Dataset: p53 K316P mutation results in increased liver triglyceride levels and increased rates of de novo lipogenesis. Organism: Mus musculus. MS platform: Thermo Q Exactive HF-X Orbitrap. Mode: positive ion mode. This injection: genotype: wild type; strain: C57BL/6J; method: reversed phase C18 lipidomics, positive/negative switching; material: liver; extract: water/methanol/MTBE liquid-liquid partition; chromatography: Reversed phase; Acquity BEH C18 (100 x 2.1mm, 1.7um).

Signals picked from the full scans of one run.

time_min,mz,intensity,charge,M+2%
17.27,1080.970,7.0e5,1,-
17.32,1032.948,6.5e5,1,-
17.37,1087.037,5.8e5,1,-
17.39,1433.356,2.4e6,1,58
17.39,1139.069,1.2e6,1,32
17.39,1113.053,9.3e5,1,-
17.42,1413.295,6.5e5,1,-
17.44,1397.300,8.3e5,1,-
17.44,1525.421,7.9e5,1,69
17.48,1597.513,5.6e5,1,56
17.55,1094.986,2.1e6,1,35
17.58,917.700,1.1e6,1,-
17.58,897.727,6.9e5,-,-
17.58,1077.959,6.0e5,1,47
17.60,921.729,8.8e5,1,-
17.60,923.744,7.4e5,1,-
17.60,761.608,7.0e5,1,-
17.62,1399.314,1.4e6,1,68
17.62,920.718,6.2e5,-,-
17.64,896.719,1.2e6,-,-
17.64,365.278,6.7e5,1,-
17.89,758.570,2.3e7,1,19
17.89,782.570,1.9e7,1,26
17.89,806.570,1.2e7,1,-
17.89,810.601,4.5e6,1,20
17.89,786.601,4.0e6,1,23
17.89,834.601,2.7e6,1,-
17.89,893.700,2.4e6,1,-
17.89,780.553,2.4e6,1,-
17.89,895.714,2.3e6,-,-
17.89,756.555,1.7e6,-,-
17.89,832.585,1.6e6,-,-
17.89,764.523,1.4e6,1,-
17.89,804.553,1.3e6,-,-
17.89,623.504,9.8e5,1,-
17.89,943.714,7.4e5,1,-
17.89,941.700,7.1e5,1,-
17.89,828.554,7.1e5,-,-
17.89,734.570,6.2e5,-,-
17.89,891.683,6.1e5,1,-
17.89,768.554,6.0e5,-,-
17.89,925.723,5.6e5,1,-
17.98,758.570,7.5e6,1,-
17.98,782.570,5.5e6,1,29
17.98,806.570,3.7e6,1,-
17.98,834.602,8.1e5,1,-
17.98,809.588,6.0e5,-,-
18.29,806.570,8.9e6,1,22
18.29,758.570,7.5e6,1,-
18.29,782.570,6.0e6,1,-
18.29,786.602,5.9e6,1,22
18.29,810.602,5.1e6,1,25
18.29,760.584,3.5e6,1,16
18.29,756.555,1.8e6,1,-
18.29,834.602,1.5e6,1,24
18.29,780.554,1.4e6,1,-
18.29,734.570,1.2e6,1,-
18.29,832.586,1.0e6,1,-
18.29,787.668,9.3e5,1,12
18.29,768.554,8.5e5,1,-
18.29,815.701,7.8e5,1,-
18.29,830.570,6.5e5,1,-
18.29,813.685,5.7e5,1,-
18.31,872.771,5.6e6,1,-
18.31,875.790,3.3e6,-,-
18.31,898.786,3.1e6,1,-
18.31,896.770,2.6e6,1,-
18.31,900.801,2.5e6,1,-
18.31,920.771,1.6e6,1,-
18.31,922.785,1.5e6,1,-
18.31,870.756,1.5e6,1,-
18.31,924.800,1.0e6,1,-
18.31,894.755,8.3e5,1,-
18.31,946.785,6.3e5,1,-
18.31,926.815,6.1e5,1,-
18.31,948.801,6.0e5,1,-
18.69,877.726,1.3e6,1,-
18.69,881.755,6.3e5,1,-
18.69,894.703,5.7e5,-,-
18.80,758.570,1.2e7,1,-
18.80,782.570,8.3e6,1,29
18.80,806.570,6.0e6,1,-
18.80,872.771,4.7e6,1,-
18.80,898.785,2.4e6,1,-
18.80,599.504,2.4e6,1,-
18.80,896.770,1.9e6,1,-
18.80,900.801,1.9e6,1,-
18.80,879.741,1.2e6,-,-
18.80,920.771,1.2e6,1,-
18.80,496.340,1.1e6,-,-
18.80,602.523,1.1e6,-,-
18.80,870.755,1.0e6,1,-
18.80,756.554,1.0e6,1,-
18.80,922.785,1.0e6,1,-
18.80,834.601,9.8e5,1,22
18.80,780.553,8.3e5,1,-
18.80,924.800,7.4e5,1,-
18.80,832.586,6.7e5,1,-
18.80,894.755,6.0e5,1,-
18.80,623.504,5.9e5,1,-
18.80,764.524,5.9e5,1,-
18.80,637.306,5.8e5,1,-
19.19,806.570,3.9e6,1,-
19.19,756.554,7.9e5,1,-
19.19,834.601,6.9e5,1,25
19.19,780.553,6.9e5,1,-
